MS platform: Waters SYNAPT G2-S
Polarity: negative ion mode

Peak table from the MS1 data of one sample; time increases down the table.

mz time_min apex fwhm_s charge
208.496 13.54 5.3e2 7 -
294.831 13.54 5.0e2 8 -
335.863 13.54 4.8e2 10 -
334.864 13.54 4.5e2 14 -
328.829 13.54 4.1e2 10 -
189.932 13.54 3.9e2 12 -
292.870 13.54 3.5e2 11 -
196.921 13.54 3.5e2 13 -
486.767 13.54 3.1e2 7 -
612.749 13.54 3.0e2 11 -
132.867 13.54 2.8e2 18 -
336.859 13.57 3.8e3 9 1
146.938 13.57 3.4e3 12 1
342.816 13.57 1.7e3 11 -
340.837 13.57 1.7e3 10 -
326.843 13.57 9.8e2 13 -
276.897 13.57 7.5e2 17 -
476.778 13.57 7.1e2 10 -
466.818 13.57 6.8e2 13 -
482.790 13.57 5.8e2 7 -
303.862 13.57 5.6e2 8 -
408.789 13.57 4.3e2 8 -
416.759 13.57 3.4e2 5 -
340.855 13.57 3.2e2 10 -
148.900 13.57 2.9e2 12 -
484.790 13.57 2.7e2 11 -
152.895 13.59 2.5e3 29 1
262.859 13.59 7.7e2 10 -
188.933 13.59 5.8e2 10 -
166.911 13.59 4.2e2 11 -
508.750 13.59 3.1e2 6 -
194.905 13.61 1.6e3 16 -
298.825 13.61 7.3e2 10 -
282.853 13.61 3.4e2 21 -
258.917 13.61 3.0e2 13 -
408.823 13.61 3.0e2 13 -
346.793 13.61 2.9e2 11 -
412.985 13.61 2.8e2 8 -
196.885 13.62 2.2e3 28 -
263.865 13.62 5.4e2 16 -
453.787 13.62 3.2e2 14 -
206.973 13.62 3.1e2 16 -
168.890 13.64 1.3e3 39 -
150.915 13.64 7.8e2 18 -
263.867 13.64 5.2e2 19 -
180.974 13.64 3.5e2 14 -
344.816 13.64 3.5e2 13 -
437.817 13.64 3.3e2 9 -
339.825 13.64 2.9e2 5 -
157.931 13.64 2.7e2 13 -
307.857 13.66 9.1e2 13 -
170.890 13.67 3.2e2 12 -
264.872 13.69 6.8e2 26 -
348.771 13.69 2.8e2 19 -
180.900 13.71 4.6e2 5 -
343.916 13.71 3.6e2 23 -
352.856 13.71 3.5e2 13 -
194.890 13.71 3.0e2 17 -
239.903 13.75 9.3e2 29 -
101.941 13.75 5.3e2 22 -
332.800 13.75 4.5e2 20 -
352.851 13.75 2.7e2 9 -
145.930 13.77 1.8e3 30 -
248.847 13.77 9.8e2 31 -
235.926 13.79 9.7e2 13 -
313.813 13.79 3.2e2 15 -
291.884 13.79 2.7e2 9 -
371.841 13.81 4.5e2 15 -
195.912 13.81 4.4e2 11 -
151.923 13.81 3.0e2 17 -
286.802 13.81 2.8e2 10 -
241.883 13.82 1.7e3 52 -
207.931 13.82 4.6e2 15 -
136.922 13.82 4.3e2 5 -
213.888 13.82 3.9e2 15 -
112.985 13.82 3.0e2 5 -
247.854 13.82 2.7e2 5 -
358.812 13.82 2.7e2 12 -
270.829 13.84 1.6e3 33 -
226.918 13.86 4.4e2 42 -
309.868 13.86 3.8e2 15 -
245.843 13.86 3.2e2 28 -
266.874 13.86 2.7e2 3 -
393.772 13.86 2.6e2 20 -
368.794 13.87 4.0e2 13 -
154.895 13.87 3.7e2 12 -
271.835 13.89 2.8e2 24 -
390.779 13.89 2.7e2 22 -
283.264 13.89 2.7e2 17 -
197.892 13.91 8.5e2 42 -
330.843 13.94 5.6e2 12 -
153.903 13.94 4.3e2 24 -
346.814 13.94 3.3e2 20 -
287.832 13.99 3.5e2 7 -
255.823 13.99 3.0e2 7 -
133.930 14.01 4.3e2 10 -
250.844 14.01 3.5e2 8 -
310.870 14.01 2.6e2 28 -
247.839 14.02 2.6e3 46 -
278.880 14.04 9.9e2 61 -
389.771 14.04 5.5e2 38 -
151.887 14.04 3.6e2 28 -
309.868 14.04 3.6e2 10 -
249.836 14.04 3.0e2 34 -
352.823 14.06 3.9e2 17 -
368.799 14.06 2.7e2 12 -
377.797 14.07 4.1e2 21 -
257.821 14.09 4.6e2 9 -
330.842 14.12 9.4e2 32 -
365.809 14.12 5.5e2 42 -
345.808 14.14 4.4e2 17 -
272.830 14.14 4.1e2 22 -
194.928 14.14 2.9e2 10 -
254.916 14.15 2.7e2 13 -
374.805 14.17 2.9e2 10 -
336.859 14.19 4.9e2 13 -
367.789 14.30 5.5e2 36 -
276.847 14.30 2.9e2 9 -
152.917 14.36 5.7e2 35 -
272.829 14.41 4.8e2 7 -
272.827 14.49 3.1e2 23 -
346.815 14.52 2.9e2 8 -
374.808 14.57 4.3e2 21 -
300.862 14.57 3.2e2 40 -
163.941 14.70 2.6e2 5 -
365.809 14.74 5.2e2 15 -
374.809 14.79 3.1e2 14 1
213.886 14.79 2.7e2 31 -
